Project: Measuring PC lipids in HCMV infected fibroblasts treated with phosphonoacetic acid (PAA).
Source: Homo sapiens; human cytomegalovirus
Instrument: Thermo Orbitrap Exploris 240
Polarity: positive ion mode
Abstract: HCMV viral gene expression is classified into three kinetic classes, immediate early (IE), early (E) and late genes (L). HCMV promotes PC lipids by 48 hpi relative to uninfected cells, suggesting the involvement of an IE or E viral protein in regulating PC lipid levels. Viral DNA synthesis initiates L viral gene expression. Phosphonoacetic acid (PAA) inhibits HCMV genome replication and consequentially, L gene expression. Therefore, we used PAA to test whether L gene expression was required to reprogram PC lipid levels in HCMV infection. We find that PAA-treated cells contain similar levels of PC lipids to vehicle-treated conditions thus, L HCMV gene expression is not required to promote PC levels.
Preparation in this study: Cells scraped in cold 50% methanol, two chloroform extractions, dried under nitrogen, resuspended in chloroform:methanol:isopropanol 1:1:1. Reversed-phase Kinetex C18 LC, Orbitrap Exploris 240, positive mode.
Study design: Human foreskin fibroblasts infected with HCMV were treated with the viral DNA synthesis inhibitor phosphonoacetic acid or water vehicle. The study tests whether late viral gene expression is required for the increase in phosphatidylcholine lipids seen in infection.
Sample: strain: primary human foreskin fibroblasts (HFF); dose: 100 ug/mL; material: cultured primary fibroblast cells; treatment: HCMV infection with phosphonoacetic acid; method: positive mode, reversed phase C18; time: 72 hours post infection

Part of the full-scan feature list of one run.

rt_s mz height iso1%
322 598.4885 6.2e4 -
323 628.1946 4.0e5 61
323 383.3134 3.9e5 -
323 378.3092 1.2e5 -
323 236.1726 9.3e4 -
323 907.2605 7.8e4 -
323 205.0859 7.2e4 -
323 251.1642 6.8e4 -
324 362.9262 1.7e5 -
324 659.4810 9.7e4 -
324 536.1650 8.1e4 -
324 289.2098 7.1e4 -
325 367.2817 5.6e5 22
325 369.2974 3.1e5 -
325 317.2410 2.0e5 -
325 327.2895 1.9e5 -
325 722.4972 1.4e5 -
325 269.2474 8.5e4 -
325 696.5538 7.2e4 -
326 417.3574 3.5e5 -
326 476.4308 3.0e5 38
326 504.4622 1.6e5 -
326 455.3130 1.4e5 -
326 615.4551 1.4e5 111
326 221.1172 1.1e5 -
326 484.3497 1.0e5 -
327 311.0980 5.1e5 -
327 490.4464 2.3e5 -
327 518.4779 2.2e5 -
327 434.3840 1.9e5 -
327 345.3000 1.8e5 -
327 388.1822 1.1e5 -
327 593.4417 1.1e5 -
327 760.5820 6.4e4 -
328 1138.7544 5.4e5 71
328 534.4728 2.7e5 28
328 296.2947 1.9e5 -
328 471.3078 1.2e5 -
328 1180.8013 1.1e5 -
328 637.4683 1.1e5 125
328 328.3210 1.0e5 -
328 938.5627 8.4e4 -
329 415.3418 5.5e5 21
329 443.4206 2.5e5 -
329 510.3917 2.1e5 -
329 270.2792 1.5e5 -
329 486.4709 1.4e5 -
329 571.4287 1.2e5 86
329 268.2634 1.1e5 -
329 240.2322 9.3e4 -
330 424.8967 1.3e5 -
330 546.4152 7.3e4 -
330 491.3929 6.2e4 -
331 513.8423 3.9e5 -
331 337.2713 3.4e5 -
331 334.3317 3.0e5 -
331 434.1696 2.6e5 -
331 303.2253 1.5e5 -
331 436.3545 1.1e5 -
332 384.3473 5.4e5 -
332 471.4519 3.5e5 -
332 237.0793 3.3e5 -
332 457.4361 1.9e5 -
332 492.8836 1.6e5 -
333 485.4674 3.8e5 -
333 430.9135 3.5e5 -
333 355.2606 3.0e5 -
333 427.3392 2.0e5 -
333 764.5743 1.6e5 -
334 567.5822 3.3e5 -
334 282.2217 3.1e5 -
334 343.3683 1.3e5 -
335 696.5532 2.8e5 -
337 755.5794 6.4e5 -
338 267.2683 7.9e5 -
338 460.4360 7.1e5 -
338 756.5826 5.3e5 -
338 283.2631 3.3e5 -
338 578.4410 3.2e5 -
339 360.3473 7.9e5 -
340 767.6354 7.7e5 -
340 550.4106 3.0e5 -
341 560.4304 3.9e5 -
342 458.4203 5.0e5 -
342 520.3993 4.8e5 -
343 490.3888 7.2e5 -
343 564.4255 4.5e5 -
344 200.2009 4.2e5 -
344 728.6179 3.2e5 -
344 311.2945 2.7e5 -
345 310.2312 2.5e5 -
346 883.7192 7.6e5 70
346 436.3419 7.5e5 -
346 549.2405 4.2e5 -
346 394.3464 3.1e5 -
347 422.3265 4.2e5 -
347 432.2412 2.8e5 -
348 906.5724 5.6e5 -
348 493.4239 3.1e5 -
349 394.2933 7.6e5 -
